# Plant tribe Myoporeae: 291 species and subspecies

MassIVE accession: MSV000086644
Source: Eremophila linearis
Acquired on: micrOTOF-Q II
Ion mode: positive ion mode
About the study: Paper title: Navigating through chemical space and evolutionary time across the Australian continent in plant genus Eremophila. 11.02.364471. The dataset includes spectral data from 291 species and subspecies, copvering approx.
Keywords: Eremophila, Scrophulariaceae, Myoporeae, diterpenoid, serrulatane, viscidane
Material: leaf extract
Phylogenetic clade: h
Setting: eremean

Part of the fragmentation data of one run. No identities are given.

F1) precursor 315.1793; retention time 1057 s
67.0562	12
69.0698	6
81.0700	5
107.0843	5
109.1016	100
110.1126	8
131.0798	5
175.0721	6
187.0761	11
189.0882	13
191.1134	5
203.1714	6
207.1026	25
231.1017	16
232.1050	7
245.1192	27
246.1189	6
259.1400	7

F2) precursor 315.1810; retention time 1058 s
67.0512	20
81.0704	8
83.0857	7
109.1003	100
110.1045	7
161.0918	8
185.0900	6
189.0911	17
193.0866	7
207.1038	28
215.1044	7
224.1146	6
229.1308	6
231.1001	20
232.1019	7
245.1168	32
259.1300	7
260.1515	6

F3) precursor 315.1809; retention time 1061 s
67.0547	16
81.0707	7
109.1007	100
110.1046	9
161.0957	2
189.0943	5
203.1037	2
207.1005	17
208.1013	3
231.1054	3
245.1188	3
259.1247	2

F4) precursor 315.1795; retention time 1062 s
67.0546	13
81.0698	6
107.0860	2
109.1009	100
110.1037	10
161.0956	2
189.0892	5
207.1011	13
231.1003	6
245.1174	3

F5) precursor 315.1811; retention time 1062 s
67.0545	16
81.0694	5
109.1007	100
110.1046	8
189.0912	6
207.1001	13
208.1061	2
231.1004	5

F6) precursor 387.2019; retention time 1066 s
67.0523	17
109.1004	100
110.1161	7
187.0772	7
201.0901	6
203.0633	6
205.0817	31
206.0875	8
217.0847	6
227.1124	4
229.0836	7
267.1646	6
285.1854	5
313.1797	36
314.1804	9
315.1892	16
333.1938	5
371.2132	4

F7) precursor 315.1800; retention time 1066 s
67.0538	18
81.0694	6
109.1009	100
110.1042	8
161.0952	3
189.0906	6
207.1014	14
231.1009	4

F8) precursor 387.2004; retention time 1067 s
67.0557	8
69.0696	6
109.1005	100
110.1063	7
175.0680	4
177.0888	6
187.0741	5
205.0864	29
206.0860	9
217.0818	4
229.0820	7
230.0881	4
231.1041	4
243.0982	8
313.1798	39
314.1844	13
315.1962	19
333.1989	6

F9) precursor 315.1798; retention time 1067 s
67.0542	15
81.0682	6
109.1008	100
110.1046	7
161.0950	2
189.0904	6
207.1007	11
231.1002	5

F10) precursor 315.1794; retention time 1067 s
67.0538	17
69.0691	3
81.0697	6
109.1005	100
110.1050	9
189.0910	6
207.1009	12
208.1058	2
231.1025	4
245.1187	2

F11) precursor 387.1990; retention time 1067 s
67.0533	12
109.1007	100
110.1041	11
177.0653	3
187.0716	7
203.0694	4
205.0865	30
206.0901	4
207.1044	5
229.0864	8
231.1030	5
243.1024	8
298.1570	3
313.1789	24
314.1866	9
315.1921	27
316.1984	3
333.2007	10

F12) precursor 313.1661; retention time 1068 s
67.0540	15
81.0690	6
109.1009	100
161.0945	3
189.0900	5
207.1009	12
231.1004	7
245.1153	2

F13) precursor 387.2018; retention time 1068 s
67.0551	5
81.0673	4
109.1014	100
110.1044	9
187.0772	4
205.0865	39
206.0901	5
207.0942	4
229.0847	12
231.1007	4
243.1090	4
257.1140	4
285.1837	5
297.1731	6
313.1791	33
314.1860	8
315.1905	29
333.2090	8

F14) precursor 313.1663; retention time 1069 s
67.0548	14
81.0709	5
109.1010	100
189.0908	8
193.0840	3
207.0991	12
231.1030	6
245.1131	3

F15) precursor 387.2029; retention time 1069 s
67.0547	8
109.1006	100
110.1023	9
153.0555	4
187.0791	5
203.0689	4
205.0837	38
206.0919	4
217.0975	5
229.0833	8
231.1003	7
243.0982	6
285.1790	4
297.1834	5
313.1772	30
314.1834	7
315.1918	22
333.2106	10

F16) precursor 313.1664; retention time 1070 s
67.0531	16
81.0692	7
109.1004	100
161.0947	3
189.0909	9
207.1000	12
231.1037	5
245.1142	3

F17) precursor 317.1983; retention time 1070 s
67.0540	18
81.0674	8
107.0850	3
109.1009	100
110.1050	16
161.0960	5
175.0743	5
177.0922	4
187.0735	3
189.0915	10
193.0829	4
201.0818	3
207.1001	19
208.1131	7
231.1035	7
232.1113	5
245.1163	6
315.1911	5

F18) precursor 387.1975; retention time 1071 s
67.0540	7
69.0678	5
109.1008	100
110.1065	9
171.1002	4
187.0742	4
193.0861	3
205.0849	31
206.0887	5
217.0873	5
229.0846	9
230.0821	4
243.1137	3
313.1762	31
314.1837	11
315.1996	24
316.1969	5
333.2044	8

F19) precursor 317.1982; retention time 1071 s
67.0536	30
69.0710	4
81.0710	7
93.0674	4
107.0873	5
109.1008	100
110.1055	15
143.0903	4
153.0538	5
161.0970	5
177.0916	5
189.0930	8
190.0982	4
207.1022	19
208.1113	5
231.0999	16
232.1083	7
315.1932	3

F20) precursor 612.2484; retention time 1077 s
83.0496	18
99.0940	3
147.0345	4
149.0651	4
151.0759	100
152.0759	11
181.1168	6
193.0829	6
194.0763	3
201.0726	9
213.1235	9
231.1440	5
233.0733	3
249.1479	19
281.1353	5
282.1595	3

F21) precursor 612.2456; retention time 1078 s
83.0487	12
133.0656	3
135.1161	3
151.0748	100
152.0826	4
173.0964	4
181.1222	4
183.0604	6
193.0901	4
201.0802	4
213.1282	4
231.1405	9
232.1371	4
249.1488	20
250.1557	3
281.1359	6
329.1014	3
439.7668	3

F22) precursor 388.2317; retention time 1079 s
109.1019	12
213.1236	7
241.1185	27
242.1247	13
243.1308	7
256.1469	6
259.1255	7
269.1888	21
270.2047	6
297.1838	100
298.1858	25
298.2271	7
299.1888	7
313.1710	6
315.1951	17
316.1665	6
371.2243	12
372.2332	5

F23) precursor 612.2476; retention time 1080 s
83.0482	15
133.0670	3
151.0750	100
152.0779	7
173.0855	3
181.1244	5
183.0732	2
201.0723	4
213.1247	3
217.1148	3
225.0879	3
231.1408	10
249.1458	15
249.1906	4
281.1320	5
289.2476	3
551.2332	3

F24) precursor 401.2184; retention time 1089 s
67.0542	12
73.9771	5
109.1001	100
110.1038	13
153.0763	5
203.0974	6
205.0840	42
206.0885	13
217.0874	8
229.0870	10
229.1653	7
243.1064	6
313.1793	41
313.2711	8
314.1821	19
316.1715	7

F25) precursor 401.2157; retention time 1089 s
67.0541	10
81.0694	9
109.1005	100
110.1037	9
132.0942	5
173.1340	5
177.0902	4
205.0853	54
206.1013	7
217.0897	9
229.0849	10
245.1648	5
285.1810	10
313.1792	56
314.1852	11

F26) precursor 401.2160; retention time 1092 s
67.0538	6
81.0673	7
109.1007	100
110.1067	11
131.0835	4
203.0717	6
205.0849	34
206.0792	4
213.1171	4
215.0578	4
215.1021	5
229.0833	12
231.1861	4
243.1059	9
257.1205	4
285.1840	4
313.1778	36
314.1985	6

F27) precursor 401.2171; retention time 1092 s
67.0553	6
109.1017	100
110.1015	4
159.0756	5
177.0843	10
185.0892	4
191.0695	4
203.0686	4
203.0953	6
204.0794	4
205.0833	37
206.0871	11
229.0809	8
243.0990	5
313.1786	39
314.1754	6
331.1693	4
383.1783	4

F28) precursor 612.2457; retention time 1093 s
83.0493	6
125.0736	6
151.0757	100
152.0774	13
173.0948	6
193.0834	13
201.0725	4
213.1317	6
231.1358	13
249.1451	13
250.1534	8
281.1531	6
282.1406	5
317.1566	4

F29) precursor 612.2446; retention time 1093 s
81.0696	4
83.0468	21
102.0747	5
139.1104	5
151.0749	100
152.0762	9
173.0906	5
181.1195	7
183.0583	4
193.0830	9
201.0774	5
213.1288	10
231.1442	7
249.1463	18
281.1459	13
299.1432	5
299.2188	4
349.1738	4

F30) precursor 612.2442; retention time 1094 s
83.0488	20
135.0759	3
147.0756	5
147.1090	4
151.0744	100
152.0752	8
173.1010	3
181.1166	5
181.1712	3
183.0664	4
188.0687	4
193.0814	6
194.0767	3
213.1250	8
249.1473	16
251.1283	4
281.1392	12
612.2460	4

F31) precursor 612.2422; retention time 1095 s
83.0495	13
145.1017	5
151.0752	100
152.0756	13
173.0956	6
181.0984	4
181.1239	5
182.1260	4
183.0605	13
193.0848	7
213.1225	4
214.1603	5
231.1356	7
249.1472	14
251.1257	3
263.1012	4
281.1211	8
397.1839	4

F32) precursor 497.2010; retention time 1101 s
77.0372	5
91.0525	10
93.0697	52
93.1257	8
94.0729	6
163.0798	6
177.0931	9
184.0737	10
212.0269	7
227.0532	100
227.9175	5
228.0540	14
290.1126	5
330.3602	5
363.0995	63
363.2333	6
364.1069	16
365.1106	6

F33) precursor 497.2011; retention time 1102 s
91.0527	7
91.0787	4
93.0681	39
94.0753	7
177.0951	6
184.0728	11
212.0349	5
227.0527	100
228.0613	12
228.0982	7
261.1961	4
271.2083	4
313.1844	4
331.1066	5
331.2277	4
363.1058	47
363.1575	14
364.1069	16

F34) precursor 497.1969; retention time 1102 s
91.0523	9
93.0699	49
135.1185	5
151.0724	4
161.1530	5
163.0379	6
177.0942	4
227.0526	100
227.1633	5
228.0601	10
363.1056	66
364.1072	18

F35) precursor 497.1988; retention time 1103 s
93.0679	33
94.0752	6
121.1275	3
137.0872	4
177.1723	3
189.1218	4
227.0542	100
228.0537	11
271.1822	4
339.2092	3
363.1057	44
363.2253	3
364.1043	10
364.1598	8
382.2573	4

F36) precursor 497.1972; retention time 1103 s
91.0555	3
93.0693	47
94.0702	4
177.0890	8
184.0965	3
191.1136	3
207.0623	3
212.0388	4
227.0546	100
228.0563	9
228.1336	4
245.1676	3
299.1554	4
363.1073	38
364.1152	12
365.1019	4

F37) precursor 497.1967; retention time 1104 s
91.0674	5
93.0697	18
94.0714	5
163.0368	5
177.0847	3
184.0733	5
191.0999	7
221.0969	5
227.0549	100
228.0544	8
363.1064	47
364.1100	6

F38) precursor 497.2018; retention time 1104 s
91.0533	10
93.0692	43
95.0923	5
123.0717	5
163.0356	10
177.0882	11
227.0552	100
228.0568	9
281.1235	6
363.1043	48
364.1101	14

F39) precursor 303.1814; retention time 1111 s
69.0685	17
81.0715	5
107.0880	6
109.1016	17
145.0635	16
151.0461	5
159.0853	5
159.1177	5
163.0728	22
164.0815	5
174.0584	5
175.0766	5
177.0924	19
187.1042	9
191.0707	100
192.0772	13
205.0890	9
229.1181	6

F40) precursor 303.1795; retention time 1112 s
67.0555	7
81.0700	7
109.1016	22
137.0562	8
145.0635	28
145.0978	6
161.1336	6
163.0719	23
173.0583	13
173.0953	6
177.0526	10
177.0915	18
191.0713	100
192.0727	28
193.0812	6
201.0873	6
203.1033	6
205.0852	11

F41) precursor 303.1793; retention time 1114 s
69.0680	5
109.0999	13
117.0696	3
145.0634	17
151.0379	5
159.0838	3
159.1174	3
160.0803	3
163.0740	22
164.0729	6
173.0583	11
174.0623	7
177.0473	4
177.0899	7
191.0706	100
191.1444	4
192.0740	14
205.0833	8

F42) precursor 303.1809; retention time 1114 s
69.0703	5
109.1024	8
145.0656	12
146.0704	3
151.0415	3
159.0812	4
163.0753	14
173.0561	10
174.0641	5
175.0736	4
177.0526	3
177.0878	8
185.1162	3
191.0705	100
192.0765	15
193.0826	3
203.1078	3
205.0869	7

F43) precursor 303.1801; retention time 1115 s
69.0700	6
81.0708	4
109.1010	8
117.0758	4
145.0646	13
151.0367	4
157.0637	4
159.0760	4
163.0738	19
173.0591	12
175.0705	4
177.0571	7
177.0868	7
191.0697	100
192.0715	22
193.0831	4
203.1073	5
205.0868	7

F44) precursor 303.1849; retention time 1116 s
69.0684	7
95.0858	5
109.1026	7
117.0769	4
145.0630	17
151.0736	4
159.0818	6
163.0755	15
173.0582	9
175.0704	4
177.0522	6
177.0904	10
189.0945	4
191.0694	100
192.0748	25
193.0860	4
205.0856	7
229.1190	5

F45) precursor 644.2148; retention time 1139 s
151.0731	100
152.0782	10
177.0964	5
201.1217	5
211.1209	5
213.1299	8
249.1486	11
313.1610	5

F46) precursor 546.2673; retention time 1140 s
83.0496	31
91.0533	5
147.0778	6
151.0744	100
152.0715	12
161.0921	6
175.0773	10
181.1216	18
182.1227	6
183.0517	18
189.1044	5
213.1268	6
223.0569	6
231.1487	10
247.1384	9
249.1421	18
263.1125	16
431.1761	6

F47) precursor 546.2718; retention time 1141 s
83.0478	26
147.0829	5
151.0745	100
152.0790	14
165.0357	6
175.0719	5
181.1165	9
183.0456	26
185.0490	5
213.1250	8
231.1413	7
249.1536	10
250.1563	4
263.1064	10
264.1093	4
281.1165	8
313.1656	4
431.1925	5

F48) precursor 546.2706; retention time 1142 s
83.0481	29
99.0815	4
133.0624	5
134.0802	4
151.0733	100
152.0785	8
165.0445	4
175.0699	5
181.1149	6
183.0466	45
213.1226	6
231.1340	10
249.1459	14
263.1088	18
281.1158	6
281.1703	4
414.1976	4
489.2277	4

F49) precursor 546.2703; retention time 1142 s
83.0489	18
135.1161	4
147.0822	6
151.0742	100
152.0769	8
175.0904	4
181.1193	8
183.0472	49
184.0496	8
185.0492	4
213.1280	5
231.1365	9
249.1456	7
263.1118	16
264.1088	6
281.1170	13
282.1183	4
413.1834	5

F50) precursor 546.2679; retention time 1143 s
83.0479	28
99.0792	4
133.0627	5
135.0789	3
147.0783	6
151.0748	100
152.0782	12
165.0334	8
181.1233	7
183.0475	42
221.1071	3
231.1310	6
249.1460	11
263.1102	13
264.1094	4
281.1199	12
298.1565	3
333.1230	5

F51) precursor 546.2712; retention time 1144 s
83.0472	21
135.1160	5
141.0881	4
149.0593	5
151.0755	100
152.0868	5
175.0706	4
181.1234	4
183.0466	77
184.0468	14
193.0909	4
213.1304	5
231.1346	11
249.1484	7
263.1099	19
281.1228	17
413.1737	5
431.1936	4

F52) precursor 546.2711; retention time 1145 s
83.0487	23
99.0256	4
135.1144	5
149.0574	5
151.0736	100
152.0782	9
152.1093	4
181.1239	3
183.0455	54
184.0495	6
185.0485	4
231.1365	6
249.1494	10
250.1476	3
263.1053	19
281.1225	13
283.1085	4
494.2074	3

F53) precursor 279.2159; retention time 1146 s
67.0536	86
69.0692	12
79.0575	13
81.0696	99
82.0708	11
83.0445	6
83.0850	8
91.0508	9
93.0673	7
95.0856	100
96.0911	7
109.0651	7
109.1012	46
123.1159	30
135.1170	6
137.1307	12
149.1299	6
163.1032	6

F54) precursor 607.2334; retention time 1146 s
83.0462	83
140.0582	75
203.0925	74
307.1202	100
313.2762	84
528.7924	77
547.2468	77
547.3531	91

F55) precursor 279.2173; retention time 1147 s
65.0388	11
67.0539	61
69.0717	9
79.0557	15
81.0691	100
82.0724	6
85.0665	6
93.0676	12
95.0841	80
97.0999	8
107.0836	11
109.0602	5
109.1000	39
121.1020	15
123.1123	25
133.1092	7
137.1346	8
143.0853	6

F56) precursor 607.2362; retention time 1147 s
177.0914	61
189.1126	45
357.1370	46
547.2249	100
548.2596	55
579.2412	45
595.0388	44
605.3188	49
605.3916	70

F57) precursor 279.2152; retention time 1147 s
67.0525	84
69.0671	15
79.0536	12
81.0682	100
83.0866	12
93.0688	19
95.0849	78
97.0253	6
97.0990	5
109.1009	43
119.0847	9
121.1013	6
123.1163	15
131.0856	5
135.1125	8
137.1315	5
164.1464	6
209.1708	6

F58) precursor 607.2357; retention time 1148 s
317.2068	52
332.1281	42
547.2288	100
579.2566	85
579.3105	43
580.2452	40

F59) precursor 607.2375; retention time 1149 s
331.1796	52
406.7720	56
547.2228	100
547.3163	77
548.2360	78
564.0942	80
579.2466	99
580.2568	52

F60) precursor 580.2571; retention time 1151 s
81.0675	5
83.0481	10
147.0818	4
149.0847	6
151.0736	100
151.1472	3
152.0755	5
175.0703	4
193.0813	5
216.1801	3
219.1344	3
227.0449	5
231.1394	9
249.1468	15
449.1923	3
485.3702	5

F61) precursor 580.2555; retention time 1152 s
83.0474	6
133.0643	4
147.0764	7
151.0759	100
151.1343	4
152.0791	14
183.0929	4
193.0852	14
193.1663	4
213.1300	4
228.0686	3
231.1345	11
249.1463	17
250.1497	5
263.1020	6
269.2249	4
297.1055	5
465.2164	3

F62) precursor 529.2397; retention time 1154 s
83.0474	21
125.0739	7
133.0626	5
147.0796	5
149.0675	5
151.0746	100
152.0785	11
173.0936	6
175.0792	5
181.1233	10
182.1184	5
183.0477	14
185.0458	4
201.0974	5
231.1349	7
249.1360	5
263.1074	8
264.1016	5

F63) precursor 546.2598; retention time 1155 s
83.0486	31
135.0751	4
135.1180	6
147.0788	4
151.0738	100
152.0781	22
175.0691	7
181.1221	14
183.0465	13
184.0508	4
213.1196	6
231.1397	6
233.1167	5
249.1492	11
261.0598	4
263.1079	20
281.1204	4
413.1657	7

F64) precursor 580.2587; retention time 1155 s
83.0497	7
125.0662	2
133.0623	3
147.0796	4
149.0969	3
151.0745	100
152.0793	7
152.1262	2
173.0926	3
175.0746	4
193.0840	12
194.0812	2
231.1345	13
232.1389	3
249.1484	26
250.1548	4
263.1161	2
265.1170	3

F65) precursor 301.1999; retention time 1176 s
69.0695	34
131.0862	14
137.0585	10
159.0801	38
163.0823	9
173.0948	11
177.0900	100
178.0927	13
185.0936	8
189.0871	10
191.1095	24
201.1578	9
216.1061	11
217.1346	8
227.1398	12
231.1337	15
243.1315	9
245.1459	18

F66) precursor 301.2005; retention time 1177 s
69.0719	14
109.0999	9
131.0858	14
137.0615	7
151.0758	9
159.0778	40
163.0705	7
171.0757	8
173.0930	12
177.0896	100
178.0994	8
191.1071	16
199.1160	7
203.1031	12
213.1242	7
217.1253	11
227.1451	8
245.1459	13

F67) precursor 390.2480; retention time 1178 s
69.0687	15
83.0885	10
109.0974	17
151.0723	16
157.0655	20
163.0745	24
171.0791	18
175.0714	23
177.0897	100
189.0949	23
191.1089	14
217.1208	25
229.1214	21
243.1369	16
245.1498	9
299.1953	12
301.2171	27
376.2473	21

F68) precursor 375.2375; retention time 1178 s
69.0692	7
123.1124	7
137.0585	8
157.0669	8
159.0777	8
163.0742	12
171.0786	7
175.0750	8
177.0903	100
178.0942	16
189.0903	24
191.1072	22
217.1244	17
231.1363	10
245.1534	26
259.1685	10
301.2188	51
302.2161	18

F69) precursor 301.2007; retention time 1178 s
69.0686	16
131.0859	16
137.0567	11
159.0799	37
163.0742	13
173.0976	14
177.0901	100
178.0931	10
189.0903	9
191.1059	26
199.1085	7
213.1276	9
217.1216	16
227.1421	9
229.1212	9
231.1377	17
245.1511	21
259.1690	11

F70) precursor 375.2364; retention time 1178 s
69.0691	8
137.0596	7
157.0636	10
163.0753	9
171.0790	11
175.0733	10
177.0901	100
178.0933	17
189.0915	22
191.1037	25
203.1031	8
217.1192	16
231.1363	13
233.1505	8
245.1538	22
259.1695	12
301.2164	65
302.2189	15

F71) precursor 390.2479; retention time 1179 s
69.0693	18
109.0983	10
123.1142	11
137.0598	9
157.0653	21
163.0714	17
175.0720	17
177.0891	100
189.0919	17
191.1059	21
203.1098	10
217.1228	11
229.1201	10
231.1348	9
243.1346	16
299.2009	11
301.2146	26
376.2617	9

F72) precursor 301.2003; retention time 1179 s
69.0688	12
131.0838	16
137.0592	8
159.0795	39
163.0735	18
173.0953	11
177.0898	100
178.0937	11
189.0880	10
191.1060	22
199.1102	9
217.1205	18
227.1404	8
229.1204	9
231.1379	11
241.1547	8
245.1525	20
259.1674	11

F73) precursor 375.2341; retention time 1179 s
69.0686	9
123.1161	6
137.0590	6
157.0616	8
159.0789	8
163.0736	8
175.0752	9
177.0901	100
178.0953	13
189.0896	22
191.1068	24
203.1065	8
217.1190	14
231.1386	15
245.1535	23
259.1704	8
301.2140	63
302.2142	15

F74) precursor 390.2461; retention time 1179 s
69.0680	22
81.0699	11
95.0851	11
109.1030	13
123.1176	12
137.0581	11
151.0725	10
157.0657	24
163.0740	13
175.0743	12
177.0902	100
189.0923	21
191.1071	26
201.0876	10
217.1248	17
243.1339	15
299.2008	11
301.2143	43
